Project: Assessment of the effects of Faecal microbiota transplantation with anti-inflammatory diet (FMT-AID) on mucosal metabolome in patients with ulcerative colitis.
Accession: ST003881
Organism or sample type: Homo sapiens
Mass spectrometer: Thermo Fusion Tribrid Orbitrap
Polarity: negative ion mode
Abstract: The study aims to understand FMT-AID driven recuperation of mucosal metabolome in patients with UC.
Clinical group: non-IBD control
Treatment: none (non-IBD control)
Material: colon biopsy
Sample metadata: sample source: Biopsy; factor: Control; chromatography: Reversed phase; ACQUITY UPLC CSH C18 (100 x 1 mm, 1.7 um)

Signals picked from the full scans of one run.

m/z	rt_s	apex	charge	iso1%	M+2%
198.885	285	9.7e3	-	-	-
296.114	285	8.6e3	-	-	-
240.903	285	7.6e3	-	-	-
336.891	285	7.3e3	-	-	-
640.103	285	7.2e3	-	-	-
204.942	285	6.9e3	-	-	-
251.078	285	6.4e3	-	-	-
219.931	285	6.3e3	-	-	-
376.067	287	3.0e4	-	-	-
307.891	287	2.4e4	-	-	-
549.088	287	1.7e4	-	-	-
566.124	287	1.6e4	-	-	-
185.043	287	1.5e4	-	-	-
359.853	287	1.4e4	-	-	-
231.135	287	1.3e4	-	-	-
676.093	287	1.1e4	-	-	-
156.030	287	8.5e3	-	-	-
227.894	287	8.5e3	-	-	-
118.059	287	6.9e3	-	-	-
226.918	289	7.7e4	-	-	-
221.093	289	3.5e4	-	-	-
246.887	289	2.5e4	-	-	-
229.874	289	1.8e4	-	-	-
403.145	289	1.7e4	-	-	-
196.985	289	8.3e3	-	-	-
168.030	289	7.1e3	-	-	-
201.113	289	6.9e3	-	-	-
90.994	290	3.9e4	-	-	-
368.169	290	2.2e4	-	-	-
300.182	290	2.1e4	-	-	-
588.075	290	1.1e4	-	-	-
208.974	290	7.6e3	-	-	-
112.972	290	7.4e3	-	-	-
161.894	290	6.6e3	-	-	-
259.130	292	3.8e4	-	-	-
418.129	292	1.8e4	-	-	-
352.064	292	1.8e4	-	-	-
410.195	292	1.2e4	-	-	-
116.931	292	9.6e3	-	-	-
391.900	292	8.7e3	-	-	-
389.069	292	8.7e3	-	-	-
135.902	292	6.5e3	-	-	-
404.016	294	3.2e4	-	-	-
387.025	294	2.6e4	-	-	-
464.250	294	2.5e4	-	-	-
245.114	294	2.2e4	-	-	-
345.178	294	1.8e4	-	-	-
153.019	294	1.3e4	-	-	-
96.962	294	1.2e4	-	-	-
227.104	294	1.1e4	-	-	-
112.987	294	8.9e3	-	-	-
148.939	294	8.1e3	-	-	-
277.119	294	7.8e3	-	-	-
124.007	294	5.6e3	-	-	-
139.015	294	5.3e3	-	-	-
207.087	296	9.3e4	-	-	-
434.124	296	5.0e4	-	-	-
286.091	296	3.4e4	-	-	-
275.075	296	1.5e4	-	-	-
352.104	296	1.3e4	-	-	-
88.012	296	1.0e4	-	-	-
357.076	296	8.7e3	-	-	-
325.901	296	7.0e3	-	-	-
379.051	296	6.5e3	-	-	-
225.113	296	6.3e3	-	-	-
187.942	296	6.3e3	-	-	-
275.089	298	1.2e4	-	-	-
208.934	298	9.3e3	-	-	-
440.263	298	8.9e3	-	-	-
222.950	298	7.8e3	-	-	-
484.049	298	7.7e3	-	-	-
219.846	298	7.5e3	-	-	-
277.877	298	7.2e3	-	-	-
91.099	298	5.7e3	-	-	-
272.967	298	5.6e3	-	-	-
462.067	299	4.7e4	1	17	-
417.124	299	2.6e4	-	-	-
282.036	299	2.1e4	-	-	-
244.130	299	9.3e3	-	-	-
222.985	299	7.5e3	-	-	-
254.991	299	7.1e3	-	-	-
118.927	301	4.0e4	-	-	-
295.076	301	2.9e4	-	-	-
154.975	301	2.0e4	-	-	-
588.110	301	1.4e4	-	-	-
291.884	301	1.1e4	-	-	-
208.044	301	1.1e4	-	-	-
359.871	301	1.0e4	-	-	-
443.866	301	8.5e3	-	-	-
103.920	301	6.8e3	-	-	-
96.962	301	6.5e3	-	-	-
629.074	301	6.1e3	-	-	-
184.062	303	1.2e4	-	-	-
143.935	303	7.8e3	-	-	-
337.889	303	6.8e3	-	-	-
204.943	303	6.6e3	-	-	-
104.043	303	6.1e3	-	-	-
154.996	303	5.9e3	-	-	-
335.891	305	5.6e4	-	-	-
161.082	305	2.1e4	-	-	-
